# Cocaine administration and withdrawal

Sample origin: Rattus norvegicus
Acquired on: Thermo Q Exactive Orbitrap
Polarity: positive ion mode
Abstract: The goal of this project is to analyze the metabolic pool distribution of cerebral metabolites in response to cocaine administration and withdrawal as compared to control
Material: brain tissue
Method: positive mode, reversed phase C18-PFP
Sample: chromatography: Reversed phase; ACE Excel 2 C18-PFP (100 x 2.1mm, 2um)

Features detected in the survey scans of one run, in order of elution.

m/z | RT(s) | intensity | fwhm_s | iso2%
966.4 | 258 | 1.0e5 | 3 | -
775.5 | 258 | 6.4e4 | 2 | -
511.5 | 258 | 6.3e4 | 3 | -
979.6 | 258 | 5.3e4 | 2 | -
916.5 | 258 | 3.3e4 | 4 | -
987.1 | 258 | 2.8e4 | 3 | -
971.0 | 258 | 2.5e4 | 3 | -
979.0 | 259 | 3.6e4 | 3 | -
240.2 | 259 | 3.5e4 | 2 | -
973.9 | 259 | 2.7e4 | 3 | -
86.5 | 259 | 2.7e4 | 13 | -
526.5 | 259 | 9.7e4 | 2 | -
532.2 | 259 | 9.3e4 | 2 | -
307.2 | 259 | 9.2e4 | 2 | -
520.6 | 259 | 9.2e4 | 2 | -
324.0 | 259 | 6.2e4 | 3 | -
797.4 | 259 | 5.3e4 | 3 | 28
886.6 | 259 | 3.3e4 | 3 | -
178.0 | 259 | 2.5e4 | 3 | -
989.9 | 259 | 2.4e4 | 3 | -
88.2 | 259 | 2.4e4 | 39 | -
846.4 | 259 | 4.7e4 | 1 | -
992.1 | 259 | 3.9e4 | 3 | -
959.9 | 259 | 2.8e4 | 4 | -
190.1 | 259 | 2.6e4 | 5 | -
323.1 | 259 | 2.4e4 | 2 | -
356.3 | 259 | 2.4e4 | 2 | -
819.7 | 260 | 8.5e4 | 3 | -
818.4 | 260 | 6.2e4 | 3 | -
946.1 | 260 | 3.4e4 | 3 | -
354.0 | 260 | 2.7e4 | 4 | -
546.9 | 260 | 1.1e5 | 3 | -
541.0 | 260 | 8.6e4 | 3 | -
535.3 | 260 | 8.4e4 | 1 | -
394.3 | 260 | 5.0e4 | 2 | -
795.7 | 260 | 3.8e4 | 3 | -
778.8 | 260 | 3.2e4 | 3 | -
801.1 | 260 | 2.9e4 | 3 | -
941.8 | 260 | 2.6e4 | 5 | -
845.4 | 260 | 2.5e4 | 3 | -
916.6 | 261 | 5.8e4 | 4 | -
928.1 | 261 | 5.5e4 | 2 | -
876.0 | 261 | 3.1e4 | 4 | -
855.1 | 261 | 3.1e4 | 3 | -
567.8 | 261 | 7.1e4 | 3 | -
947.6 | 261 | 4.7e4 | 2 | -
835.1 | 261 | 3.5e4 | 3 | -
904.1 | 261 | 2.8e4 | 1 | -
561.6 | 262 | 1.1e5 | 2 | -
569.0 | 262 | 7.2e4 | 4 | -
841.3 | 262 | 6.5e4 | 1 | -
929.9 | 262 | 6.2e4 | 3 | -
550.2 | 262 | 5.8e4 | 2 | -
931.5 | 262 | 4.5e4 | 3 | -
989.1 | 262 | 3.8e4 | 3 | -
938.5 | 262 | 3.3e4 | 4 | -
979.6 | 262 | 3.3e4 | 2 | -
848.0 | 262 | 5.9e4 | 4 | -
847.0 | 262 | 5.5e4 | 2 | -
822.2 | 262 | 4.9e4 | 3 | -
975.0 | 262 | 4.7e4 | 3 | -
564.2 | 262 | 4.6e4 | 2 | -
174.2 | 262 | 3.8e4 | 36 | -
947.0 | 262 | 3.5e4 | 3 | -
897.5 | 262 | 3.3e4 | 4 | -
445.4 | 262 | 2.5e4 | 6 | -
581.7 | 263 | 1.1e5 | 2 | -
576.1 | 263 | 6.3e4 | 3 | -
570.5 | 263 | 5.8e4 | 2 | 22
913.9 | 263 | 5.2e4 | 5 | -
993.8 | 263 | 5.1e4 | 4 | -
896.9 | 263 | 4.4e4 | 5 | -
902.1 | 263 | 4.1e4 | 4 | -
894.9 | 263 | 3.9e4 | 4 | -
952.3 | 263 | 3.8e4 | 5 | -
863.8 | 263 | 3.7e4 | 1 | -
329.2 | 263 | 3.0e4 | 7 | -
969.2 | 263 | 2.5e4 | 3 | -
957.2 | 263 | 2.4e4 | 1 | -
576.5 | 263 | 4.8e4 | 3 | -
984.9 | 263 | 4.1e4 | 3 | -
935.0 | 263 | 2.8e4 | 5 | -
233.1 | 263 | 2.7e4 | 9 | -
888.9 | 263 | 6.7e4 | 3 | -
590.7 | 263 | 5.6e4 | 2 | -
991.7 | 263 | 4.8e4 | 4 | -
874.0 | 263 | 4.4e4 | 3 | -
942.7 | 263 | 4.2e4 | 1 | -
920.7 | 263 | 3.8e4 | 5 | -
917.3 | 263 | 3.3e4 | 4 | -
86.6 | 263 | 3.1e4 | 8 | -
439.1 | 263 | 2.5e4 | 3 | -
242.0 | 264 | 9.8e4 | 2 | -
591.6 | 264 | 7.3e4 | 2 | -
598.5 | 264 | 5.9e4 | 2 | -
585.0 | 264 | 5.8e4 | 2 | -
579.3 | 264 | 5.8e4 | 2 | -
596.1 | 264 | 4.4e4 | 2 | -
940.1 | 264 | 4.3e4 | 3 | -
967.6 | 264 | 4.0e4 | 2 | -
231.1 | 264 | 4.0e4 | 3 | -
214.1 | 264 | 3.2e4 | 3 | -
848.8 | 264 | 3.2e4 | 4 | -
92.4 | 264 | 3.2e4 | 7 | -
908.8 | 264 | 3.0e4 | 3 | -
869.1 | 264 | 2.5e4 | 5 | -
923.2 | 264 | 5.5e4 | 2 | -
155.1 | 264 | 4.2e4 | 50 | -
886.6 | 264 | 3.9e4 | 2 | -
843.9 | 264 | 3.5e4 | 3 | -
593.8 | 264 | 3.3e4 | 2 | -
241.4 | 264 | 2.5e4 | 2 | -
268.7 | 264 | 2.4e4 | 4 | -
454.4 | 265 | 9.3e4 | 6 | 13
612.8 | 265 | 8.5e4 | 2 | -
599.7 | 265 | 5.9e4 | 2 | -
462.8 | 265 | 4.6e4 | 3 | -
927.1 | 265 | 4.0e4 | 1 | -
889.7 | 265 | 3.1e4 | 2 | -
921.9 | 265 | 3.1e4 | 2 | -
875.4 | 265 | 3.0e4 | 2 | -
463.3 | 265 | 2.8e4 | 3 | -
347.3 | 265 | 2.5e4 | 3 | -
607.3 | 265 | 2.4e4 | 3 | -
984.0 | 265 | 5.6e4 | 4 | -
330.0 | 265 | 4.9e4 | 4 | -
988.7 | 265 | 4.4e4 | 4 | -
996.6 | 265 | 4.1e4 | 3 | -
961.2 | 265 | 3.1e4 | 6 | -
614.4 | 266 | 6.7e4 | 2 | -
627.4 | 266 | 5.2e4 | 2 | -
611.0 | 266 | 5.1e4 | 2 | -
974.7 | 266 | 4.9e4 | 4 | -
213.0 | 266 | 3.6e4 | 7 | -
465.0 | 266 | 3.0e4 | 2 | -
621.7 | 266 | 2.9e4 | 3 | -
977.9 | 266 | 2.4e4 | 5 | -
474.0 | 266 | 9.7e4 | 2 | -
834.0 | 266 | 5.3e4 | 2 | -
475.3 | 266 | 5.2e4 | 2 | -
991.2 | 266 | 4.4e4 | 3 | -
997.6 | 266 | 4.3e4 | 2 | -
608.7 | 266 | 3.1e4 | 3 | -
995.0 | 266 | 2.7e4 | 2 | -
486.3 | 266 | 9.8e4 | 3 | -
485.1 | 266 | 9.6e4 | 3 | -
629.1 | 266 | 4.7e4 | 2 | -
203.0 | 266 | 4.0e4 | 7 | -
982.3 | 266 | 3.3e4 | 3 | -
634.8 | 267 | 3.9e4 | 2 | -
981.9 | 267 | 3.0e4 | 4 | -
480.7 | 267 | 2.9e4 | 1 | -
230.2 | 267 | 2.6e4 | 3 | -
982.7 | 267 | 4.5e4 | 3 | -
971.2 | 267 | 4.4e4 | 3 | -
483.2 | 267 | 4.3e4 | 3 | -
944.3 | 267 | 3.3e4 | 2 | -
491.8 | 267 | 2.9e4 | 3 | -
655.3 | 268 | 1.0e5 | 2 | -
496.0 | 268 | 8.3e4 | 2 | -
497.1 | 268 | 6.2e4 | 2 | -
649.5 | 268 | 5.1e4 | 2 | -
479.0 | 268 | 4.6e4 | 3 | -
643.9 | 268 | 3.9e4 | 2 | -
908.2 | 268 | 3.4e4 | 4 | -
960.2 | 268 | 2.5e4 | 3 | -
658.4 | 268 | 4.1e4 | 2 | -
995.5 | 268 | 3.9e4 | 3 | -
489.6 | 268 | 3.6e4 | 3 | -
507.0 | 269 | 8.8e4 | 2 | -
290.2 | 269 | 6.7e4 | 2 | -
502.9 | 269 | 5.0e4 | 3 | -
494.1 | 269 | 4.3e4 | 2 | -
671.5 | 269 | 3.9e4 | 2 | -
291.2 | 269 | 3.7e4 | 2 | -
946.4 | 269 | 2.9e4 | 3 | -
881.3 | 269 | 5.6e4 | 2 | -
930.2 | 269 | 3.7e4 | 2 | -
509.6 | 269 | 2.9e4 | 3 | -
937.9 | 269 | 2.6e4 | 5 | -
667.6 | 269 | 2.4e4 | 2 | -
518.1 | 270 | 1.0e5 | 2 | -
501.0 | 270 | 6.2e4 | 2 | -
858.3 | 270 | 4.6e4 | 2 | -
513.7 | 270 | 3.9e4 | 2 | -
686.4 | 270 | 3.6e4 | 2 | -
504.8 | 270 | 3.1e4 | 2 | -
515.1 | 270 | 2.5e4 | 4 | -
511.9 | 270 | 7.3e4 | 2 | -
520.4 | 270 | 4.8e4 | 2 | -
999.7 | 270 | 3.9e4 | 2 | -
980.5 | 270 | 3.9e4 | 3 | -
855.7 | 270 | 3.2e4 | 3 | -
803.2 | 270 | 3.0e4 | 3 | -
839.1 | 270 | 2.6e4 | 2 | -
819.1 | 270 | 2.6e4 | 3 | -
807.9 | 270 | 2.6e4 | 3 | -
255.3 | 270 | 7.6e4 | 2 | -
530.3 | 270 | 7.5e4 | 2 | -
529.1 | 270 | 7.2e4 | 2 | -
